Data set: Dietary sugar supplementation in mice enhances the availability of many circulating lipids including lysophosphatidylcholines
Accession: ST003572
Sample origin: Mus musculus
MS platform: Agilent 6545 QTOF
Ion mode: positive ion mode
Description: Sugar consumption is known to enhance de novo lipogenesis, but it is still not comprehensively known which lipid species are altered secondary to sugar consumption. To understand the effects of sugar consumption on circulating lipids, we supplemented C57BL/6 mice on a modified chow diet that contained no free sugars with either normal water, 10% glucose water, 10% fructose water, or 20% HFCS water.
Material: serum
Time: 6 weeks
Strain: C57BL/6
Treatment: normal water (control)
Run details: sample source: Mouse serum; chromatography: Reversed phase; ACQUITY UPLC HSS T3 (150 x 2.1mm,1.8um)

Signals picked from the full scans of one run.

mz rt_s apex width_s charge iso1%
600.5 281 1.6e3 16 - -
283.3 281 6.9e2 4 - -
543.4 281 4.6e2 6 - -
635.5 282 1.0e3 10 - -
1084.7 282 4.8e2 11 1 88
400.3 282 3.6e2 10 - -
1166.7 282 3.3e2 11 - -
570.4 283 6.9e2 7 - -
513.4 284 5.9e2 5 - -
283.3 284 6.5e2 3 - -
748.8 285 1.2e3 24 - -
1040.6 285 7.5e2 12 1 65
529.8 285 5.1e2 11 - -
279.3 285 6.6e2 5 - -
507.3 285 6.0e2 15 - -
399.4 286 5.7e2 7 - -
454.3 286 1.0e3 7 - -
469.4 287 3.4e2 4 - -
996.6 288 8.2e2 14 1 74
313.3 288 4.1e2 6 - -
892.5 288 3.3e2 9 - -
591.4 289 1.0e3 10 - -
283.3 289 7.0e2 5 - -
327.2 289 3.9e2 8 - -
672.4 289 2.8e2 8 - -
936.6 289 3.2e2 6 - -
638.8 290 3.8e2 9 - -
501.4 290 3.2e2 9 - -
412.9 291 3.3e2 22 - -
507.8 292 3.4e2 3 - -
610.8 293 3.3e2 9 - -
952.6 293 1.1e3 13 - -
478.3 295 6.6e2 10 - -
892.5 295 3.2e2 5 - -
892.2 295 3.2e2 6 - -
694.3 296 1.2e3 8 1 38
953.6 297 6.8e2 11 - -
346.3 297 9.8e2 6 - -
502.4 299 2.0e3 8 1 31
908.6 299 1.3e3 11 1 57
